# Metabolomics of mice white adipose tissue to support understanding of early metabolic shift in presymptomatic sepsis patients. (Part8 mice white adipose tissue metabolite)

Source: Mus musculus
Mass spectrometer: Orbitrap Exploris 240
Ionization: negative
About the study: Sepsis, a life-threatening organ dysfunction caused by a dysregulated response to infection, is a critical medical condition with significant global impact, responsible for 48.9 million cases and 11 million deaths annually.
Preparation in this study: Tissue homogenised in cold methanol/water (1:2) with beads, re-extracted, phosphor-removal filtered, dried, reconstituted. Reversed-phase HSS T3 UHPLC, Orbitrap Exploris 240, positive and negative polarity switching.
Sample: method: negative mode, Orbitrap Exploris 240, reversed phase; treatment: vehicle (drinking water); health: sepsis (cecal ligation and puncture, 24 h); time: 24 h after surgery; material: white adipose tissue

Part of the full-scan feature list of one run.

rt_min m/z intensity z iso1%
8.53 121.923 3.8e4 - -
8.53 174.926 3.5e4 - -
8.53 146.884 3.2e4 - -
8.54 240.872 1.1e5 - -
8.54 524.849 1.0e5 - -
8.54 114.918 9.8e4 - -
8.54 173.909 8.5e4 - -
8.54 219.845 5.0e4 - -
8.54 209.919 5.0e4 - -
8.56 178.978 1.7e5 - -
8.56 229.874 1.1e5 - -
8.56 212.882 5.7e4 - -
8.56 274.859 5.2e4 - -
8.56 325.907 4.5e4 - -
8.56 283.856 4.4e4 - -
8.56 617.767 4.1e4 - -
8.56 183.856 4.1e4 - -
8.56 412.192 3.9e4 - -
8.56 616.769 3.5e4 - -
8.57 521.774 1.2e5 - -
8.57 223.901 9.9e4 - -
8.57 511.071 6.4e4 - -
8.57 433.128 5.7e4 - -
8.57 191.860 5.4e4 - -
8.57 497.849 4.8e4 - -
8.57 679.704 4.0e4 - -
8.57 104.929 3.6e4 - -
8.57 579.059 3.6e4 - -
8.57 309.153 3.5e4 - -
8.57 673.742 3.5e4 - -
8.57 318.891 3.3e4 - -
8.58 349.836 1.9e5 - -
8.58 365.140 1.5e5 - -
8.58 328.904 8.2e4 - -
8.58 102.934 7.0e4 - -
8.58 592.837 6.8e4 - -
8.58 382.131 6.7e4 - -
8.58 443.083 6.0e4 - -
8.58 586.817 5.8e4 - -
8.58 324.881 5.1e4 - -
8.58 269.877 4.8e4 - -
8.58 222.901 4.8e4 - -
8.58 199.900 4.4e4 - -
8.58 480.774 3.7e4 - -
8.58 766.694 3.5e4 - -
8.58 105.017 3.3e4 - -
8.58 124.891 3.2e4 - -
8.59 404.846 1.8e5 - -
8.59 143.935 1.5e5 - -
8.59 220.896 9.6e4 - -
8.59 310.931 9.0e4 - -
8.59 219.950 8.1e4 - -
8.59 189.858 7.7e4 - -
8.59 161.894 6.1e4 - -
8.59 458.001 5.8e4 - -
8.59 204.018 5.4e4 - -
8.59 647.046 4.8e4 - -
8.59 436.132 4.3e4 - -
8.59 294.880 4.2e4 - -
8.59 489.825 4.1e4 - -
8.59 159.887 3.9e4 - -
8.59 141.868 3.3e4 - -
8.59 355.850 3.3e4 - -
8.59 157.863 3.3e4 - -
8.59 778.711 3.2e4 - -
8.60 159.897 1.2e5 - -
8.60 245.887 8.4e4 - -
8.60 525.808 6.9e4 - -
8.60 309.857 4.1e4 - -
8.60 539.825 4.0e4 - -
8.60 417.849 3.8e4 - -
8.60 214.880 3.5e4 - -
8.60 130.984 3.2e4 - -
8.61 142.914 1.9e5 - -
8.61 252.916 1.6e5 - -
8.61 91.912 1.5e5 - -
8.61 150.876 1.3e5 - -
8.61 115.921 1.1e5 - -
8.61 293.885 1.0e5 - -
8.61 214.867 1.0e5 - -
8.61 186.904 9.9e4 - -
8.61 134.895 9.7e4 - -
8.61 163.897 8.7e4 - -
8.61 213.873 8.3e4 - -
8.61 281.902 8.1e4 - -
8.61 536.805 6.8e4 - -
8.61 212.911 6.7e4 - -
8.61 121.905 5.2e4 - -
8.61 207.968 5.1e4 - -
8.61 747.692 4.8e4 - -
8.61 496.790 4.0e4 - -
8.61 241.914 4.0e4 - -
8.61 158.939 3.7e4 - -
8.61 83.931 3.5e4 - -
8.61 147.947 3.4e4 - -
8.61 189.940 3.3e4 - -
8.61 134.988 3.1e4 - -
8.62 223.901 1.3e5 - -
8.62 352.853 1.1e5 - -
8.62 123.878 9.5e4 - -
